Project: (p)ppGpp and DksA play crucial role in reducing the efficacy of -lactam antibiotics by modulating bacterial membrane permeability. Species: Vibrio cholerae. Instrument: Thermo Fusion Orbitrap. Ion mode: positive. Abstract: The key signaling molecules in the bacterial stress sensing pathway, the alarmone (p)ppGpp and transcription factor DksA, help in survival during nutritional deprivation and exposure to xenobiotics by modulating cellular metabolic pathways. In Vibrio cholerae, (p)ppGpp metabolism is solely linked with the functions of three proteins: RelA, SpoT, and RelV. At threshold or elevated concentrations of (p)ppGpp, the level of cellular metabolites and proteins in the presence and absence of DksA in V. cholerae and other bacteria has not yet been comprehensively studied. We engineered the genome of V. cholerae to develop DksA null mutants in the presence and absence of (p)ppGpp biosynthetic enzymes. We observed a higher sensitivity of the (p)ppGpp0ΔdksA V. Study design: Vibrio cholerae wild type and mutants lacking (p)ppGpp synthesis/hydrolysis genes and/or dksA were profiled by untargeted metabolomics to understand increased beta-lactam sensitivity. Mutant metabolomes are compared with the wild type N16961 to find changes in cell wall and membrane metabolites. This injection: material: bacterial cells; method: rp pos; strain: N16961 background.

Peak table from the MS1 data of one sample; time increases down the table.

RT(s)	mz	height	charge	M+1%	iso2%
272	625.247	1.4e4	-	-	-
272	256.079	4.7e3	-	-	-
273	762.269	3.2e4	-	-	-
273	403.230	1.8e4	-	-	-
273	768.122	9.6e3	-	-	-
273	197.115	6.2e3	-	-	-
275	830.339	4.0e4	-	-	-
275	395.677	3.0e4	-	-	-
275	359.229	1.2e4	-	-	-
275	370.136	5.9e3	-	-	-
277	165.091	2.1e4	-	-	-
277	304.150	1.1e4	-	-	-
277	386.131	8.3e3	-	-	-
277	225.185	6.1e3	-	-	-
279	260.161	3.7e4	-	-	-
279	302.172	1.5e4	-	-	-
279	193.121	5.2e3	-	-	-
279	221.092	5.2e3	-	-	-
279	131.951	4.7e3	-	-	-
280	290.171	3.0e4	-	-	-
280	286.176	1.4e4	-	-	-
280	347.193	8.0e3	-	-	-
280	469.099	5.0e3	-	-	-
282	748.253	4.5e4	-	-	-
282	141.091	1.5e4	-	-	-
282	173.117	1.3e4	-	-	-
282	163.039	7.5e3	-	-	-
282	389.203	7.0e3	-	-	-
282	241.180	6.8e3	-	-	-
282	129.066	5.3e3	-	-	-
284	298.082	9.8e3	-	-	-
284	128.071	8.6e3	-	-	-
284	107.967	5.9e3	-	-	-
284	238.079	5.7e3	-	-	-
284	123.003	4.3e3	-	-	-
286	162.991	4.4e4	-	-	-
286	175.985	7.3e3	-	-	-
286	181.002	5.7e3	-	-	-
286	299.294	4.8e3	-	-	-
288	679.221	4.2e4	-	-	-
288	148.976	3.9e4	-	-	-
288	246.145	2.8e4	-	-	-
288	504.267	2.8e4	-	-	-
288	362.138	2.3e4	-	-	-
288	537.099	1.7e4	-	-	-
288	403.219	1.5e4	-	-	-
288	404.127	1.1e4	-	-	-
288	173.029	1.1e4	-	-	-
288	390.187	6.8e3	-	-	-
288	248.967	6.7e3	-	-	-
288	139.050	6.3e3	-	-	-
288	173.985	5.9e3	-	-	-
288	442.301	5.5e3	-	-	-
288	165.139	5.5e3	-	-	-
289	201.149	1.3e4	-	-	-
289	115.039	7.5e3	-	-	-
289	208.178	6.5e3	-	-	-
291	167.013	4.0e4	-	-	-
291	187.071	3.3e4	-	-	-
291	271.033	3.1e4	-	-	-
291	400.146	1.9e4	-	-	-
291	278.135	8.9e3	-	-	-
291	136.076	7.2e3	-	-	-
291	141.066	6.8e3	-	-	-
291	222.149	6.1e3	-	-	-
291	173.078	5.2e3	-	-	-
293	243.134	8.9e3	-	-	-
293	281.248	8.0e3	-	-	-
293	131.070	7.8e3	-	-	-
293	317.029	6.4e3	-	-	-
293	229.216	5.4e3	-	-	-
295	217.105	2.8e4	-	-	-
295	181.987	2.4e4	-	-	-
295	195.123	2.1e4	-	-	-
295	275.124	1.0e4	-	-	-
295	165.127	9.3e3	-	-	-
295	203.179	9.1e3	-	-	-
295	563.555	8.2e3	-	-	-
295	247.227	7.7e3	-	-	-
295	161.096	7.0e3	-	-	-
295	203.128	6.6e3	-	-	-
295	104.071	6.0e3	-	-	-
295	158.081	5.6e3	-	-	-
295	243.232	5.5e3	-	-	-
295	128.115	5.4e3	-	-	-
296	123.044	2.5e4	-	-	-
296	334.197	2.1e4	-	-	-
296	233.059	1.9e4	-	-	-
296	155.070	9.2e3	-	-	-
296	81.053	6.2e3	-	-	-
296	85.029	5.3e3	-	-	-
296	173.080	5.3e3	-	-	-
296	237.185	5.2e3	-	-	-
296	117.055	5.2e3	-	-	-
296	100.039	5.1e3	-	-	-
298	295.090	1.2e4	-	-	-
298	348.159	1.2e4	-	-	-
298	227.164	8.8e3	-	-	-
298	193.120	7.0e3	-	-	-
298	163.148	6.4e3	-	-	-
298	165.164	5.5e3	-	-	-
298	143.997	5.3e3	-	-	-
300	247.129	4.4e4	-	-	-
300	456.046	2.0e4	-	-	-
300	141.091	1.6e4	-	-	-
300	273.108	9.4e3	-	-	-
300	145.086	6.1e3	-	-	-
302	241.216	2.6e4	1	22	-
302	546.241	1.5e4	-	-	-
302	189.112	5.6e3	-	-	-
302	146.974	5.5e3	-	-	-
302	279.272	4.8e3	-	-	-
304	749.812	4.8e4	-	-	-
304	376.682	4.4e4	-	-	-
304	300.192	3.7e4	-	-	-
304	479.143	6.4e3	-	-	-
304	164.977	6.1e3	-	-	-
305	332.182	4.4e4	-	-	-
305	364.065	3.0e4	-	-	-
305	304.187	2.4e4	-	-	-
305	333.185	2.2e4	-	-	-
305	255.172	1.2e4	-	-	-
307	185.042	7.7e3	-	-	-
307	211.133	6.0e3	-	-	-
307	137.030	4.2e3	-	-	-
309	183.101	1.0e4	-	-	-
309	141.066	6.4e3	-	-	-
311	741.292	4.2e4	-	-	-
311	213.149	7.4e3	-	-	-
311	213.221	4.9e3	-	-	-
314	403.128	4.6e4	-	-	-
314	517.262	1.7e4	-	-	-
314	315.155	1.0e4	-	-	-
314	164.979	8.0e3	-	-	-
314	270.251	4.3e3	-	-	-
314	256.079	4.2e3	-	-	-
316	376.616	4.5e4	-	-	-
316	752.225	4.1e4	-	-	-
316	433.229	2.0e4	-	-	-
316	384.599	1.6e4	-	-	-
316	393.083	8.9e3	-	-	-
316	333.222	8.1e3	-	-	-
316	238.079	7.1e3	-	-	-
316	164.136	6.2e3	-	-	-
318	377.208	1.7e4	-	-	-
318	345.043	1.2e4	-	-	-
318	118.094	5.3e3	-	-	-
318	173.079	5.3e3	-	-	-
318	215.201	4.4e3	-	-	-
320	300.192	2.5e4	-	-	-
320	457.678	2.4e4	-	-	-
320	360.213	2.3e4	-	-	-
320	223.133	6.0e3	-	-	-
320	340.088	5.8e3	-	-	-
320	280.097	5.6e3	-	-	-
320	128.107	4.6e3	-	-	-
321	445.253	3.6e4	-	-	-
321	370.136	1.0e4	-	-	-
321	375.188	8.7e3	-	-	-
321	520.139	7.5e3	-	-	-
321	169.047	7.1e3	-	-	-
321	151.975	6.0e3	-	-	-
321	218.220	5.8e3	-	-	-
321	175.097	4.5e3	-	-	-
323	148.976	3.6e4	-	-	-
323	141.091	1.8e4	-	-	-
323	203.016	1.0e4	-	-	-
323	176.074	9.3e3	-	-	-
323	153.052	7.8e3	-	-	-
323	243.232	6.1e3	-	-	-
323	152.017	5.7e3	-	-	-
323	115.037	5.6e3	-	-	-
323	248.967	5.3e3	-	-	-
323	191.179	4.8e3	-	-	-
325	76.039	9.2e3	-	-	-
325	181.084	7.3e3	-	-	-
325	250.201	5.8e3	-	-	-
325	189.112	4.7e3	-	-	-
327	358.197	1.8e4	-	-	-
327	185.081	6.6e3	-	-	-
329	162.991	5.0e4	-	-	-
329	585.375	1.6e4	-	-	-
330	297.133	3.1e4	-	-	-
330	375.608	2.4e4	-	-	-
330	376.596	1.8e4	-	-	-
330	330.202	1.2e4	-	-	-
330	138.055	8.7e3	-	-	-
330	129.055	7.1e3	-	-	-
332	750.210	3.2e4	-	-	-
332	239.149	3.0e4	-	-	-
332	383.591	1.5e4	-	-	-
334	261.131	3.3e4	-	-	-
334	517.262	1.1e4	-	-	-
334	394.347	7.1e3	-	-	-
334	285.279	5.5e3	-	-	-
334	112.076	5.1e3	-	-	-
336	350.509	4.8e4	-	-	-
336	389.203	1.0e4	-	-	-
336	449.121	6.6e3	-	-	-
336	100.084	5.8e3	-	-	-
337	318.166	2.2e4	-	-	-
337	348.177	1.9e4	-	-	-
337	243.196	6.7e3	-	-	-
337	129.066	4.6e3	-	-	-
339	231.043	3.5e4	-	-	-
339	165.091	1.9e4	-	-	-
339	289.274	1.3e4	-	-	-
339	299.062	6.8e3	-	-	-
339	241.954	6.7e3	-	-	-
339	479.144	5.6e3	-	-	-
339	280.097	5.0e3	-	-	-
339	131.951	4.6e3	-	-	-
341	256.093	1.7e4	-	-	-
341	222.149	6.8e3	-	-	-
341	149.081	6.8e3	-	-	-
341	302.144	5.7e3	-	-	-
341	218.183	5.4e3	-	-	-
341	212.053	5.2e3	-	-	-
341	128.115	4.8e3	-	-	-
343	396.544	3.5e4	-	-	-
343	148.976	3.4e4	-	-	-
343	196.004	2.3e4	-	-	-
343	332.182	2.0e4	-	-	-
343	171.063	1.7e4	-	-	-
343	253.253	8.8e3	-	-	-
343	792.081	8.2e3	-	-	-
343	307.112	5.8e3	-	-	-
344	383.194	4.4e4	-	-	-
344	351.628	3.4e4	-	-	-
344	159.102	8.1e3	-	-	-
344	164.980	7.7e3	-	-	-
344	211.206	6.5e3	-	-	-
344	160.097	5.8e3	-	-	-
344	234.946	5.4e3	-	-	-
344	85.029	5.1e3	-	-	-
344	197.117	4.6e3	-	-	-
344	215.201	4.6e3	-	-	-
344	122.068	4.5e3	-	-	-
344	95.061	4.3e3	-	-	-
346	362.192	2.0e4	-	-	-
346	143.959	4.9e3	-	-	-
346	223.097	4.3e3	-	-	-
348	161.981	1.4e4	-	-	-
348	143.082	5.7e3	-	-	-
348	151.975	5.5e3	-	-	-
348	161.096	5.1e3	-	-	-
348	102.009	4.6e3	-	-	-
348	164.136	4.4e3	-	-	-
348	221.084	4.3e3	-	-	-
350	504.266	4.1e4	-	-	-
350	417.234	3.2e4	-	-	-
350	113.060	2.1e4	-	-	-
350	115.039	7.2e3	-	-	-
350	343.198	7.1e3	-	-	-
350	299.126	7.0e3	-	-	-
350	257.211	4.1e3	-	-	-
352	302.207	3.4e4	-	-	-
352	148.976	3.1e4	-	-	-
352	161.012	1.5e4	-	-	-
352	229.068	1.2e4	-	-	-
352	134.959	6.5e3	-	-	-
352	110.105	6.0e3	-	-	-
352	144.110	4.5e3	-	-	-
352	393.298	3.8e3	-	-	-
353	263.139	3.8e4	-	-	-
353	180.136	1.7e4	-	-	-
353	474.256	1.6e4	-	-	-
353	250.201	6.5e3	-	-	-
353	227.164	6.4e3	-	-	-
353	248.967	6.0e3	-	-	-
353	74.068	4.8e3	-	-	-
355	344.208	1.3e4	-	-	-
355	286.176	1.1e4	-	-	-
355	241.205	7.4e3	-	-	-
357	130.159	1.4e4	-	-	-
357	135.023	1.1e4	-	-	-
357	129.054	7.7e3	-	-	-
357	128.107	6.0e3	-	-	-
359	360.213	1.1e4	-	-	-
359	239.076	5.0e3	-	-	-
359	175.110	5.0e3	-	-	-
360	138.055	1.6e4	-	-	-
360	448.576	1.3e4	3	93	-
360	104.071	5.5e3	-	-	-
360	82.945	4.0e3	-	-	-
362	193.029	8.4e3	-	-	-
362	242.220	5.8e3	-	-	-
364	388.836	3.9e4	3	55	-
366	283.175	3.6e4	-	-	-
366	305.157	3.5e4	-	-	-
366	300.202	1.9e4	-	-	-
366	261.144	1.4e4	-	-	-
366	280.994	9.0e3	-	-	-
366	152.017	6.0e3	-	-	-
366	227.237	5.2e3	-	-	-
366	139.139	5.1e3	-	-	-
366	70.981	4.8e3	-	-	-
368	112.076	6.8e3	-	-	-
368	313.214	6.6e3	-	-	-
368	128.115	5.8e3	-	-	-
368	172.141	5.7e3	-	-	-
368	201.112	5.4e3	-	-	-
368	382.161	4.8e3	-	-	-
369	281.248	6.9e3	-	-	-
369	123.092	4.9e3	-	-	-
369	236.209	4.3e3	-	-	-
371	237.079	3.5e4	-	-	-
371	217.180	3.3e4	-	-	-
371	241.180	7.5e3	-	-	-
371	168.008	7.3e3	-	-	-
371	226.159	6.6e3	-	-	-
371	160.097	6.1e3	-	-	-
371	469.099	5.2e3	-	-	-
371	392.288	4.9e3	-	-	-
371	428.382	4.6e3	-	-	-
371	265.216	4.5e3	-	-	-
371	223.095	4.1e3	-	-	-
371	142.949	4.0e3	-	-	-
373	241.205	8.4e3	-	-	-
373	273.206	5.9e3	-	-	-
373	165.164	5.2e3	-	-	-
373	117.055	4.4e3	-	-	-
373	178.035	3.8e3	-	-	-
375	215.089	1.4e4	-	-	-
375	194.147	6.5e3	-	-	-
375	119.070	5.7e3	-	-	-
375	159.113	5.3e3	-	-	-
375	195.099	5.3e3	-	-	-
375	357.067	5.3e3	-	-	-
376	148.976	3.7e4	-	-	-
376	121.008	3.7e4	-	-	-
376	373.038	3.5e4	-	-	-
376	323.674	2.9e4	-	-	-
376	139.075	2.8e4	-	-	-
376	368.082	1.6e4	-	-	-
376	165.091	1.5e4	-	-	-
376	346.234	1.4e4	-	-	-
376	455.407	9.9e3	-	-	-
376	237.183	8.1e3	-	-	-
376	116.017	7.6e3	-	-	-
376	235.190	5.4e3	-	-	-
376	197.117	4.8e3	-	-	-
376	111.055	4.4e3	-	-	-
376	239.149	4.3e3	-	-	-
376	179.105	4.1e3	-	-	-
376	158.013	4.1e3	-	-	-
378	417.234	2.8e4	-	-	-
378	366.202	2.0e4	-	-	-
378	478.146	1.1e4	-	-	-
378	284.929	5.9e3	-	-	-
378	267.232	5.0e3	-	-	-
380	221.190	1.5e4	-	-	-
380	302.145	4.7e3	-	-	-
382	429.235	3.7e4	-	-	-
382	139.018	2.2e4	-	-	-
382	389.240	1.7e4	-	-	-
382	189.112	5.8e3	-	-	-
382	81.017	4.9e3	-	-	-
383	467.102	2.4e4	-	-	-
383	365.229	2.1e4	-	-	-
383	417.549	2.1e4	-	-	-
383	129.055	6.7e3	-	-	-
383	227.237	6.7e3	-	-	-
383	95.060	6.1e3	-	-	-
383	153.053	5.1e3	-	-	-
385	502.287	1.8e4	-	-	-
385	141.091	1.7e4	-	-	-
385	137.030	5.4e3	-	-	-
387	79.054	7.6e3	-	-	-
387	203.107	6.7e3	-	-	-
389	164.136	6.7e3	-	-	-
389	209.115	6.7e3	-	-	-
389	234.946	6.4e3	-	-	-
389	257.136	5.2e3	-	-	-
389	193.122	4.8e3	-	-	-
389	270.251	4.7e3	-	-	-
389	289.237	4.1e3	-	-	-
391	148.976	3.2e4	-	-	-
391	665.318	3.1e4	-	-	-
391	343.149	2.2e4	3	42	-
391	316.223	2.2e4	-	-	-
391	273.094	1.8e4	-	-	-
391	151.075	7.7e3	-	-	-
391	243.196	5.7e3	-	-	-
391	217.143	5.3e3	-	-	-
391	175.985	5.0e3	-	-	-
391	129.066	4.9e3	-	-	-
391	165.139	4.6e3	-	-	-
391	279.272	4.6e3	-	-	-
391	131.002	4.5e3	-	-	-
392	674.372	4.5e4	-	-	-
392	265.155	2.2e4	-	-	-
392	169.086	1.6e4	-	-	-
392	191.068	1.1e4	-	-	-
392	181.002	7.1e3	-	-	-
392	393.298	5.5e3	-	-	-
392	265.216	4.9e3	-	-	-
394	277.265	1.0e4	-	-	-
394	238.079	9.4e3	-	-	-
394	259.227	7.4e3	-	-	-
